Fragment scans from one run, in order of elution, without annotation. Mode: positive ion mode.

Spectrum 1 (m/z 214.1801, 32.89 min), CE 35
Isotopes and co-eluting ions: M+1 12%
95.033: 41; 161.114: 452; 197.120: 999

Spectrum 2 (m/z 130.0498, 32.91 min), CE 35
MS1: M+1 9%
84.033: 999

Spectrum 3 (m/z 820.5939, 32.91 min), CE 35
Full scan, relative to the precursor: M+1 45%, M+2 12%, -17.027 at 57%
337.263: 250; 623.611: 98; 641.445: 999; 679.563: 96; 775.654: 182; 784.981: 129; 798.035: 148; 800.709: 96; 801.822: 94; 802.465: 226

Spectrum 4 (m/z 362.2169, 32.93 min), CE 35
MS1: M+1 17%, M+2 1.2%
238.102: 93; 256.198: 94; 272.163: 999; 273.260: 55; 306.041: 879; 307.128: 50

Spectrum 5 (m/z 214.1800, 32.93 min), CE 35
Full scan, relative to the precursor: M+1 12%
95.048: 45; 161.099: 421; 179.180: 819; 197.128: 999

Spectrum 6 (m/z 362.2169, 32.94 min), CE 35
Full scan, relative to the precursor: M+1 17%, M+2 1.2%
239.149: 94; 257.188: 99; 272.165: 303; 273.166: 999; 305.959: 272; 307.073: 792; 345.184: 78

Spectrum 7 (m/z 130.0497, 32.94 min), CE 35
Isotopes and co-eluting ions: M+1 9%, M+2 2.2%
83.942: 999

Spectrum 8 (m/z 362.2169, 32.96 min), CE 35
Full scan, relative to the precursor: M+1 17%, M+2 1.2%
238.212: 98; 256.078: 89; 272.155: 999; 306.000: 820

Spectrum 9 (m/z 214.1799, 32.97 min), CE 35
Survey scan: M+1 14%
95.075: 41; 161.124: 448; 179.187: 776; 197.148: 999

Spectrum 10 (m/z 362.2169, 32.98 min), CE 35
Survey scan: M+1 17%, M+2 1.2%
238.174: 44; 239.132: 78; 256.221: 44; 257.224: 100; 272.174: 330; 273.169: 999; 306.000: 250; 307.127: 903; 345.151: 108

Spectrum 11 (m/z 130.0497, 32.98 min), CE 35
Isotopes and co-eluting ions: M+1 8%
84.013: 999

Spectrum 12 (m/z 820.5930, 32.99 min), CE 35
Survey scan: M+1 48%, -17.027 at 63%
337.410: 999; 584.390: 170; 623.509: 342; 640.934: 249; 641.576: 934; 737.261: 177; 787.498: 217; 788.283: 266; 802.146: 513; 803.227: 445

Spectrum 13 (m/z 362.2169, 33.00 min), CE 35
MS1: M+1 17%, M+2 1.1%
238.135: 95; 256.215: 92; 272.174: 999; 273.214: 58; 306.016: 786; 307.138: 50

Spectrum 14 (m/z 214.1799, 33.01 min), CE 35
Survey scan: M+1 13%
161.092: 408; 179.213: 781; 196.162: 309; 197.174: 999

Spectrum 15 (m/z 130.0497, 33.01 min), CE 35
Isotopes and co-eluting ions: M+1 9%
83.957: 999

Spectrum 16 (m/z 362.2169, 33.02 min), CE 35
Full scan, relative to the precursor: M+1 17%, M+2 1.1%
239.197: 89; 257.231: 75; 272.135: 316; 273.254: 999; 306.046: 217; 307.101: 762; 345.186: 151

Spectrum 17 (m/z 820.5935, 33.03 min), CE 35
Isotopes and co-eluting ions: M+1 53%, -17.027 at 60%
337.373: 344; 623.205: 105; 641.435: 999; 666.592: 98; 785.009: 190; 787.786: 162; 788.574: 100; 801.844: 139; 802.486: 410; 803.186: 186

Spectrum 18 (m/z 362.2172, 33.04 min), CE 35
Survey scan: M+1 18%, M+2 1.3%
238.122: 96; 256.101: 98; 272.102: 999; 306.040: 791

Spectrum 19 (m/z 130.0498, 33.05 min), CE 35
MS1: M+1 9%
84.002: 999

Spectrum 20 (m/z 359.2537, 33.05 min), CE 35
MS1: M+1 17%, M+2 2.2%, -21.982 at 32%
114.059: 235; 124.962: 159; 155.112: 628; 170.126: 418; 171.105: 427; 172.190: 999; 188.055: 813; 300.316: 230; 314.134: 170; 323.265: 185

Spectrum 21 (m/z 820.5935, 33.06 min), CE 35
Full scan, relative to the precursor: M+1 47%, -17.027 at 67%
337.389: 395; 532.013: 101; 557.484: 165; 641.466: 999; 716.559: 118; 776.016: 133; 785.124: 92; 802.286: 261; 804.287: 103; 811.074: 91

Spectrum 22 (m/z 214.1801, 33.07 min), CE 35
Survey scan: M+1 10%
95.098: 44; 161.180: 348; 179.109: 643; 196.147: 406; 197.061: 999

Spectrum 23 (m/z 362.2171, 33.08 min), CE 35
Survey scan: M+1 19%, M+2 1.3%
238.111: 93; 256.109: 106; 272.143: 999; 273.229: 59; 306.084: 766

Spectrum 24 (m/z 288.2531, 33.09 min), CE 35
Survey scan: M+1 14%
88.044: 230; 106.033: 63; 227.191: 999

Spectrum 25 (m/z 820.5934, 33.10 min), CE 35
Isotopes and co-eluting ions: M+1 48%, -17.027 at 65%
337.401: 354; 549.476: 135; 641.011: 235; 641.620: 999; 726.558: 127; 782.331: 218; 788.295: 244; 802.354: 515; 803.025: 126; 810.516: 172

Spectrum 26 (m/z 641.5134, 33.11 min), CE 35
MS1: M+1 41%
269.141: 69; 287.297: 79; 337.247: 164; 503.359: 62; 531.468: 126; 549.381: 373; 557.418: 59; 567.391: 114; 605.411: 81; 623.423: 999

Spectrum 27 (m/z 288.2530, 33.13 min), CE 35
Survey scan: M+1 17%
88.052: 196; 89.034: 71; 106.082: 51; 227.223: 163; 228.241: 999; 271.147: 58

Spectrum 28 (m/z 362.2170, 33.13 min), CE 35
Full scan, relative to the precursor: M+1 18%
238.115: 94; 256.133: 78; 272.135: 999; 306.000: 706; 344.222: 62

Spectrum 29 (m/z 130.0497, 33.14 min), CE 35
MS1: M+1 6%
84.003: 999

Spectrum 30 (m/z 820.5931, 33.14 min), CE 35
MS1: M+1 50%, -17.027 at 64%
337.274: 733; 483.912: 357; 576.521: 379; 577.794: 267; 623.607: 416; 641.469: 999; 785.418: 567; 788.232: 521; 791.892: 308; 802.407: 895

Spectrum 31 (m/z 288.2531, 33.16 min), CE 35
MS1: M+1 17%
88.060: 248; 106.120: 68; 227.222: 999; 228.224: 153

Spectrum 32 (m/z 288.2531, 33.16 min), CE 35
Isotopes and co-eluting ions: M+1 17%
88.073: 187; 89.059: 68; 106.078: 55; 227.255: 182; 228.239: 999; 271.185: 45

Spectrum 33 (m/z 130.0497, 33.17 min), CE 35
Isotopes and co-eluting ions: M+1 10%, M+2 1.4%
83.982: 999

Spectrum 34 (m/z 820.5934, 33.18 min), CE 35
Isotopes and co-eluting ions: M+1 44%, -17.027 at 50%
361.346: 83; 529.155: 81; 623.554: 203; 641.341: 999; 774.483: 102; 776.323: 99; 783.855: 99; 785.172: 92; 800.476: 104; 802.409: 222

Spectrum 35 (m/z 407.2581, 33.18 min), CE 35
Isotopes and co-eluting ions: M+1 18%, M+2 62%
165.075: 235; 199.107: 489; 209.242: 395; 221.186: 520; 286.276: 612; 287.286: 317; 315.320: 432; 333.307: 221; 351.295: 431; 389.273: 999

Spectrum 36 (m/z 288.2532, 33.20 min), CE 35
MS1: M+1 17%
88.115: 252; 227.219: 999; 228.197: 169

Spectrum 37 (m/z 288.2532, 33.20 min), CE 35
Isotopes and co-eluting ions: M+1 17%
88.090: 167; 89.054: 73; 228.275: 999; 271.178: 70

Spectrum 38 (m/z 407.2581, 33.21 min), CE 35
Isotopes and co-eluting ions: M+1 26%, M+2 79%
181.052: 222; 199.205: 346; 209.180: 350; 221.182: 461; 263.234: 222; 286.232: 528; 287.273: 344; 315.183: 385; 351.325: 285; 389.225: 999

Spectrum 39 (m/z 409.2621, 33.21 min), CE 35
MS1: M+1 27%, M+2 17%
199.210: 395; 209.119: 475; 223.100: 573; 227.203: 305; 288.229: 570; 289.176: 517; 317.161: 368; 353.246: 366; 389.270: 376; 391.272: 999

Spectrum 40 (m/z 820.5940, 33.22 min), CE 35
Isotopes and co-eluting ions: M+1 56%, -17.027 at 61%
297.249: 104; 337.255: 450; 594.328: 115; 623.479: 113; 641.494: 999; 658.351: 114; 669.612: 187; 785.069: 109; 788.273: 222; 802.350: 557

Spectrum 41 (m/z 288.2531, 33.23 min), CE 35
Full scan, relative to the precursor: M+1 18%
88.072: 256; 106.080: 70; 227.242: 999; 228.204: 170; 269.122: 83

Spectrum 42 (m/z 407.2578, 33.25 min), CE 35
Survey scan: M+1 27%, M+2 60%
181.111: 238; 199.219: 294; 209.232: 342; 221.135: 374; 263.189: 172; 286.278: 455; 287.117: 213; 315.209: 361; 351.243: 368; 389.243: 999

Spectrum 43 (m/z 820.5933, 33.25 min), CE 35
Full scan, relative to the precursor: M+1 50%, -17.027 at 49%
337.298: 389; 361.088: 139; 545.601: 146; 641.464: 999; 713.011: 93; 770.988: 130; 785.510: 121; 802.193: 699; 803.097: 105; 811.547: 195

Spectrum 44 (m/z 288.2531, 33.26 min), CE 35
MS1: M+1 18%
88.079: 181; 89.034: 67; 171.209: 123; 228.083: 999; 229.209: 178; 261.204: 47; 269.298: 158; 271.155: 287

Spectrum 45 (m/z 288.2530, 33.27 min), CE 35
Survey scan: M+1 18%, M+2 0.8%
88.049: 264; 106.035: 78; 227.246: 999; 228.262: 114; 229.270: 105; 267.222: 88; 269.183: 178; 270.211: 66; 271.041: 91

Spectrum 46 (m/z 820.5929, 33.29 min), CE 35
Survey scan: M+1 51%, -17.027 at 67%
337.391: 286; 623.240: 86; 641.400: 999; 675.416: 89; 695.401: 85; 705.575: 116; 785.257: 247; 788.408: 115; 802.276: 330; 803.358: 117

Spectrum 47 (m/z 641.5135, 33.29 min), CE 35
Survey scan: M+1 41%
287.291: 62; 337.358: 124; 504.278: 45; 531.447: 88; 549.433: 377; 567.453: 70; 595.334: 46; 605.581: 57; 623.356: 999; 624.289: 52

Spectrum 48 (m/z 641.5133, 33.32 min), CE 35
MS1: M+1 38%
287.186: 61; 337.384: 76; 531.292: 57; 549.626: 289; 557.464: 40; 567.534: 80; 595.448: 47; 621.266: 51; 623.372: 999

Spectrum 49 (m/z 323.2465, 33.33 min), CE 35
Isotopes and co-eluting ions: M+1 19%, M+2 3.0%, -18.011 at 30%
267.263: 115; 285.218: 143; 287.318: 999; 305.159: 848

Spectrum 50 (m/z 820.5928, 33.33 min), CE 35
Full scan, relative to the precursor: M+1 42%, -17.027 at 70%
337.292: 359; 361.317: 147; 594.522: 128; 623.405: 267; 641.329: 999; 729.803: 135; 785.166: 274; 802.347: 629; 803.791: 113; 809.726: 170

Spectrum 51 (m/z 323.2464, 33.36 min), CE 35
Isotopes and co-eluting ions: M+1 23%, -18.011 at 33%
285.233: 169; 287.246: 999; 305.103: 800

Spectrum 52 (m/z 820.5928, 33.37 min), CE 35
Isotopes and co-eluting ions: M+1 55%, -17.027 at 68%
303.085: 115; 337.282: 175; 618.252: 80; 641.539: 999; 658.178: 80; 677.291: 105; 785.391: 191; 788.070: 161; 802.387: 447; 803.581: 107

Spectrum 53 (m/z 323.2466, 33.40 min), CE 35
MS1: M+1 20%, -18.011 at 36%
267.191: 129; 285.220: 142; 287.211: 999; 305.184: 796

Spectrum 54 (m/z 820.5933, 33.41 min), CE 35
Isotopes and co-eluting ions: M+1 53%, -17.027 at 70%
337.361: 459; 641.529: 999; 644.384: 100; 679.784: 116; 759.556: 107; 761.344: 112; 776.424: 156; 784.133: 121; 802.194: 380; 809.796: 181

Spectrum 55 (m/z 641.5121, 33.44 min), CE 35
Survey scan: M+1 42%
287.179: 87; 337.404: 124; 503.373: 58; 529.477: 66; 531.426: 75; 543.362: 63; 549.476: 302; 567.500: 85; 621.188: 68; 623.430: 999

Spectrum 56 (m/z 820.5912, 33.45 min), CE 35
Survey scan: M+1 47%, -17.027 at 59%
337.147: 498; 620.797: 124; 623.375: 193; 641.413: 999; 644.276: 157; 760.129: 144; 776.713: 227; 785.275: 235; 788.275: 241; 802.124: 590

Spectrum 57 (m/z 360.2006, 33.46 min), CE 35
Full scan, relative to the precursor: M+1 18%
228.171: 118; 229.123: 337; 270.167: 88; 304.113: 999

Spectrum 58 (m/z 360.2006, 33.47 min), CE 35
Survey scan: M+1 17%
229.134: 279; 270.164: 72; 304.103: 999; 305.205: 74; 341.220: 85; 342.064: 57; 343.066: 76

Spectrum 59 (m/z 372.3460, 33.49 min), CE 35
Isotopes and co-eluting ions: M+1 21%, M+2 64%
336.331: 70; 354.413: 999

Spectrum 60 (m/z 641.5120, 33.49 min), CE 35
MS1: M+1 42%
287.227: 95; 337.342: 140; 339.271: 45; 473.441: 45; 531.474: 105; 543.529: 63; 549.482: 393; 557.282: 63; 567.438: 102; 623.387: 999

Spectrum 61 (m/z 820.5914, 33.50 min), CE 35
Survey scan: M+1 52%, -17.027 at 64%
337.337: 696; 578.878: 135; 623.603: 271; 641.165: 999; 641.824: 238; 678.271: 101; 778.067: 193; 785.451: 102; 801.961: 331; 802.997: 192

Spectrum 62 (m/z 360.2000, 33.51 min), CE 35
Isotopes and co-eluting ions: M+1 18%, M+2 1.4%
228.031: 80; 229.069: 329; 270.067: 104; 304.066: 999; 305.093: 79; 341.140: 113; 342.225: 71; 343.057: 73

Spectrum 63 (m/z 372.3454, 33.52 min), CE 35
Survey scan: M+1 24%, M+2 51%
336.416: 76; 354.377: 999

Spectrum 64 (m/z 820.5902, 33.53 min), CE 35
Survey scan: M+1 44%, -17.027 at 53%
337.094: 152; 623.157: 171; 641.501: 999; 658.402: 113; 684.992: 127; 776.177: 185; 788.287: 191; 802.039: 491; 803.208: 145; 807.542: 128

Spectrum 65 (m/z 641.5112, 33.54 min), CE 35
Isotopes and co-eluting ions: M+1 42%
287.329: 95; 337.339: 114; 423.260: 52; 531.484: 104; 549.454: 368; 567.438: 94; 605.466: 78; 609.083: 57; 613.416: 61; 623.410: 999

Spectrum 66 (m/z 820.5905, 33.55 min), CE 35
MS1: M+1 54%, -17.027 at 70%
337.268: 459; 623.402: 156; 641.347: 999; 785.284: 103; 801.129: 65; 803.173: 68

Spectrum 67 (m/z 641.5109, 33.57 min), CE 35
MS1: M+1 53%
285.283: 54; 287.319: 97; 337.369: 147; 339.263: 80; 531.470: 91; 549.421: 423; 567.437: 137; 609.144: 79; 613.370: 65; 623.433: 999

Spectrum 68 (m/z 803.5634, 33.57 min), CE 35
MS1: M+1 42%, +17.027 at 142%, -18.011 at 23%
623.562: 134; 641.482: 999; 657.858: 156; 662.780: 182; 749.419: 539; 765.676: 131; 767.498: 195; 771.272: 235; 785.158: 933; 795.482: 140

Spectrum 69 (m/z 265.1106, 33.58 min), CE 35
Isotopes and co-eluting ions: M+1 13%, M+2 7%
122.051: 318; 144.027: 129; 149.079: 999; 234.162: 56; 247.118: 120

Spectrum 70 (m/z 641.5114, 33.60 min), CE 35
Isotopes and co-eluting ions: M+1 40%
281.170: 53; 287.327: 68; 337.325: 122; 489.500: 55; 531.562: 102; 549.494: 384; 567.353: 102; 609.040: 149; 613.398: 48; 623.415: 999

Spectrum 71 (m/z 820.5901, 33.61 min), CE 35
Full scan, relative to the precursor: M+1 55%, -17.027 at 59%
337.368: 340; 361.264: 76; 549.488: 104; 623.040: 104; 623.852: 78; 641.428: 999; 656.489: 139; 761.117: 89; 788.303: 95; 803.207: 151

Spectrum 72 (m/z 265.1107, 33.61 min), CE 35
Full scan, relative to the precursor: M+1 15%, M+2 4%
122.069: 340; 144.037: 165; 149.078: 999; 207.124: 40; 234.186: 40; 247.169: 143

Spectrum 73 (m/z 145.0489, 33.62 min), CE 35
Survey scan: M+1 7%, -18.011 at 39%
99.081: 249; 126.966: 999

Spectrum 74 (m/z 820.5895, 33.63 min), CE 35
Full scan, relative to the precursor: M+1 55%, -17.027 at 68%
337.323: 480; 361.349: 46; 499.043: 42; 623.456: 139; 641.423: 999; 784.901: 41; 785.520: 58; 801.850: 70; 803.058: 71

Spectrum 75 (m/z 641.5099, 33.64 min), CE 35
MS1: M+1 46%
337.376: 136; 529.462: 61; 531.476: 86; 543.425: 48; 549.476: 402; 567.527: 84; 605.491: 75; 609.185: 188; 613.268: 51; 623.433: 999

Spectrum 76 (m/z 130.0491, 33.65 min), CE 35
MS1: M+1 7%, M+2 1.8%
83.992: 999

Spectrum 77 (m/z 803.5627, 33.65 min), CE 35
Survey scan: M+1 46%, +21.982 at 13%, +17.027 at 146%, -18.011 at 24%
451.236: 130; 567.257: 100; 641.018: 157; 641.700: 442; 645.123: 87; 661.631: 87; 722.445: 88; 749.824: 86; 767.355: 157; 785.289: 999

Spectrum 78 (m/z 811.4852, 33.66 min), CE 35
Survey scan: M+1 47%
637.375: 247; 669.321: 999; 778.709: 63; 779.369: 677

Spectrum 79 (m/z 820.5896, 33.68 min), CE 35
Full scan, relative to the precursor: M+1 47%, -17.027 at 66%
337.337: 437; 623.410: 168; 641.420: 999; 785.136: 114; 801.420: 56; 802.354: 55; 803.232: 47

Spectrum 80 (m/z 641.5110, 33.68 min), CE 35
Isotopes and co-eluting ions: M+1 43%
269.275: 67; 287.293: 108; 337.391: 108; 531.545: 100; 549.438: 355; 557.566: 64; 567.541: 136; 609.118: 117; 613.411: 93; 623.433: 999

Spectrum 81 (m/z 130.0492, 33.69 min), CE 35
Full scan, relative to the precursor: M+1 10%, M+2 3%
83.985: 999

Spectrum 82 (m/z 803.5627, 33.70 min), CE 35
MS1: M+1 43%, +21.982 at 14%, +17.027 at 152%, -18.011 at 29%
641.091: 166; 641.720: 712; 655.497: 127; 694.069: 147; 765.230: 97; 767.393: 323; 785.166: 999; 786.128: 104; 793.944: 211; 794.877: 171

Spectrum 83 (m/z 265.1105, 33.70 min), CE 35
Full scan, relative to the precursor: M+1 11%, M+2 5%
122.124: 999; 144.116: 450; 191.120: 57; 207.236: 81; 209.145: 63; 223.180: 85; 234.178: 140; 237.178: 59; 247.165: 334; 248.143: 64

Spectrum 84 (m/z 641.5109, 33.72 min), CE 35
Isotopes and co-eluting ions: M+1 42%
287.294: 95; 337.268: 217; 549.446: 355; 550.475: 120; 567.411: 95; 609.306: 80; 621.493: 125; 622.547: 210; 623.435: 999; 624.394: 387

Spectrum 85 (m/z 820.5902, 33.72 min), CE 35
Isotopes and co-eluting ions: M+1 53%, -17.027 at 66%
337.391: 461; 573.555: 118; 639.955: 125; 641.572: 999; 644.317: 113; 694.327: 134; 785.084: 118; 788.074: 245; 802.085: 273; 802.872: 238

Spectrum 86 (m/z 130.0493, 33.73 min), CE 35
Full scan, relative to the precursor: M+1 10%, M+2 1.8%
83.948: 999

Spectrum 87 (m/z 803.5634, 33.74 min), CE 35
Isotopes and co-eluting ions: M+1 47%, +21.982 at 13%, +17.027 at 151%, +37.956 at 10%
337.390: 340; 639.599: 151; 641.364: 697; 661.533: 134; 683.606: 177; 760.439: 127; 767.432: 153; 771.133: 123; 785.126: 999; 785.885: 211

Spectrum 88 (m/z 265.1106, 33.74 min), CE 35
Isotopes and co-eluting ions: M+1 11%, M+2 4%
122.016: 310; 144.035: 123; 149.050: 999; 234.131: 59; 247.266: 111

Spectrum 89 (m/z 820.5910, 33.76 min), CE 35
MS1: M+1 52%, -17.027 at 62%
337.276: 435; 623.570: 139; 641.425: 999; 643.264: 47; 785.314: 100; 801.480: 56; 802.532: 74

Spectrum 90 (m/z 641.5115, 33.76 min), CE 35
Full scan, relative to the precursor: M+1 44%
281.134: 71; 287.187: 83; 337.315: 127; 531.501: 73; 543.384: 75; 549.419: 402; 567.394: 112; 605.456: 118; 609.209: 287; 623.425: 999

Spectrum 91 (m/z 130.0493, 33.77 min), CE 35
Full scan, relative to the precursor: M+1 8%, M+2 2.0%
83.985: 999

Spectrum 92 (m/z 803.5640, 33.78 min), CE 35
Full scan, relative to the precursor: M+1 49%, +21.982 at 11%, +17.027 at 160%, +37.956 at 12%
497.360: 94; 523.556: 72; 627.245: 106; 639.507: 88; 641.336: 757; 659.370: 127; 731.766: 72; 767.386: 344; 771.082: 81; 785.311: 999

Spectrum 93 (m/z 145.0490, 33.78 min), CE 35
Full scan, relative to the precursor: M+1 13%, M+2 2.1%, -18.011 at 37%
98.990: 229; 127.027: 999

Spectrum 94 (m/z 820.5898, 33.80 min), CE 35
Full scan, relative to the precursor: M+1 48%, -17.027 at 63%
337.280: 540; 361.311: 49; 623.501: 186; 640.846: 128; 641.526: 999; 642.953: 42; 785.278: 121; 801.488: 54; 802.488: 50; 803.232: 41

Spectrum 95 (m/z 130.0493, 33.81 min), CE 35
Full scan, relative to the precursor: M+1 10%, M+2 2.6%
84.007: 999

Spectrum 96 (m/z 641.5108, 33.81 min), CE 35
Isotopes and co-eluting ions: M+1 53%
281.238: 81; 287.260: 129; 337.235: 131; 531.464: 136; 543.571: 68; 549.523: 439; 567.486: 132; 609.041: 230; 613.396: 92; 623.442: 999

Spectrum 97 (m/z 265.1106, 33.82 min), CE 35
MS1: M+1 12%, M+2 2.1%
122.078: 308; 144.046: 138; 149.100: 999; 234.219: 47; 247.148: 111

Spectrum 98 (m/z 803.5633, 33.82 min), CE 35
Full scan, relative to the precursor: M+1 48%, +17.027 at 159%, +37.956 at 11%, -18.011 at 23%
505.175: 87; 625.195: 89; 627.079: 98; 641.254: 530; 721.388: 79; 725.617: 119; 749.600: 195; 767.473: 206; 783.438: 78; 785.155: 999

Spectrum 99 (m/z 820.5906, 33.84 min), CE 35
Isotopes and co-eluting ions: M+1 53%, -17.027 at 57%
337.335: 408; 623.445: 136; 641.452: 999; 785.459: 69; 801.191: 56; 802.396: 53; 803.374: 62

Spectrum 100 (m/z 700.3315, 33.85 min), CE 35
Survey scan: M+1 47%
295.282: 44; 418.154: 253; 426.211: 41; 428.227: 62; 442.312: 54; 551.180: 149; 563.197: 741; 577.239: 999; 682.267: 227

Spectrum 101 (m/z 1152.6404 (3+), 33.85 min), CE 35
1139.765: 159; 1140.438: 146; 1223.946: 92; 1224.703: 92; 1446.421: 125; 1479.874: 92; 1480.696: 181; 1488.654: 125; 1489.622: 999; 1545.626: 90

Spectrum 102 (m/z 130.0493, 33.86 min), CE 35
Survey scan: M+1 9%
83.988: 999

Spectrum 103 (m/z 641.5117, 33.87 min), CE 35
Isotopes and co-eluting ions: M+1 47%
287.281: 96; 337.373: 93; 339.389: 78; 475.308: 58; 531.465: 75; 549.575: 371; 557.484: 59; 567.531: 82; 609.219: 113; 623.433: 999

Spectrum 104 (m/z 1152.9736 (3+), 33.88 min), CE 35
1140.408: 178; 1224.864: 183; 1446.156: 153; 1447.097: 153; 1480.448: 184; 1481.612: 198; 1488.819: 250; 1489.635: 999; 1490.360: 508; 1491.271: 919

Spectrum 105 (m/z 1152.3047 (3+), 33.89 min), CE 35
1139.917: 634; 1224.039: 196; 1388.449: 218; 1445.564: 239; 1479.948: 268; 1480.884: 414; 1488.724: 326; 1489.328: 999; 1490.042: 253; 1545.898: 203

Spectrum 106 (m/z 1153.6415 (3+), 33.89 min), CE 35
1083.582: 190; 1140.999: 700; 1225.526: 182; 1447.430: 181; 1481.358: 263; 1482.120: 304; 1490.110: 887; 1490.774: 999; 1491.477: 602; 1547.486: 191

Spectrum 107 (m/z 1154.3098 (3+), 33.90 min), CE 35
1141.516: 649; 1225.511: 143; 1390.633: 187; 1448.283: 131; 1482.584: 315; 1490.621: 669; 1491.300: 608; 1491.968: 999; 1548.162: 191; 1591.780: 134

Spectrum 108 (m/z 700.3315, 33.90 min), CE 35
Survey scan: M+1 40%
418.217: 273; 428.218: 86; 442.231: 50; 551.191: 145; 563.238: 699; 577.274: 999; 578.264: 44; 682.209: 245

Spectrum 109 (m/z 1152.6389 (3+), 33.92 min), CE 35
1082.385: 130; 1083.363: 128; 1139.940: 146; 1445.889: 201; 1446.903: 135; 1480.588: 129; 1481.974: 129; 1489.143: 629; 1489.863: 349; 1490.773: 999

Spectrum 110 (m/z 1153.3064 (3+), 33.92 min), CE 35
1082.795: 91; 1083.778: 75; 1140.649: 295; 1224.825: 83; 1446.770: 187; 1480.624: 126; 1481.559: 139; 1489.418: 169; 1490.439: 999; 1546.692: 126

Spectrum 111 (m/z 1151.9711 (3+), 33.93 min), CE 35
993.112: 162; 1025.197: 227; 1134.564: 999; 1135.505: 194; 1136.255: 397; 1140.148: 249; 1385.543: 184; 1480.441: 151; 1489.596: 429; 1545.996: 263

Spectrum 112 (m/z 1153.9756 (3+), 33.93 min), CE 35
1141.363: 555; 1225.323: 137; 1447.104: 134; 1447.916: 185; 1481.669: 167; 1482.282: 203; 1489.800: 148; 1490.639: 751; 1491.533: 999; 1547.953: 166

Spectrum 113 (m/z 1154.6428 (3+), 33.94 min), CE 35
1084.254: 115; 1119.720: 102; 1141.971: 452; 1226.250: 92; 1390.866: 93; 1447.811: 144; 1482.727: 223; 1483.511: 200; 1491.273: 374; 1492.339: 999

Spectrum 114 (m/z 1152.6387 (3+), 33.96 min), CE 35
1082.446: 150; 1140.061: 158; 1224.533: 204; 1446.932: 194; 1481.605: 175; 1488.821: 402; 1489.610: 798; 1490.538: 999; 1491.629: 275; 1546.646: 189

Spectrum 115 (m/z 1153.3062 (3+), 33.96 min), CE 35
1082.787: 100; 1140.616: 333; 1224.472: 99; 1388.866: 94; 1446.875: 166; 1480.648: 101; 1481.484: 171; 1489.287: 187; 1490.376: 999; 1546.949: 129

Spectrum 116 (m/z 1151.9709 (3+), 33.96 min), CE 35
1030.484: 240; 1124.607: 241; 1130.383: 245; 1133.764: 274; 1134.548: 555; 1135.564: 453; 1139.898: 814; 1427.886: 267; 1480.428: 454; 1488.948: 999

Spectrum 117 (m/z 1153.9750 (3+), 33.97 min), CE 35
1141.332: 334; 1225.365: 83; 1389.259: 81; 1446.995: 118; 1447.887: 106; 1482.242: 146; 1490.021: 163; 1491.274: 999; 1547.252: 80; 1548.011: 110

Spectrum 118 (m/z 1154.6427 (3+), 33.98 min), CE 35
1119.767: 74; 1141.306: 63; 1141.984: 293; 1448.013: 127; 1448.916: 91; 1482.563: 153; 1483.432: 130; 1490.736: 175; 1491.999: 999; 1548.705: 98

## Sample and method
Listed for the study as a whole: Physcomitrium patens, blank sample
Mass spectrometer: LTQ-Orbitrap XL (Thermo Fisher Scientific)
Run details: organism: Physcomitrium patens; strain: Gransden; treatment: 18O treatment
Project: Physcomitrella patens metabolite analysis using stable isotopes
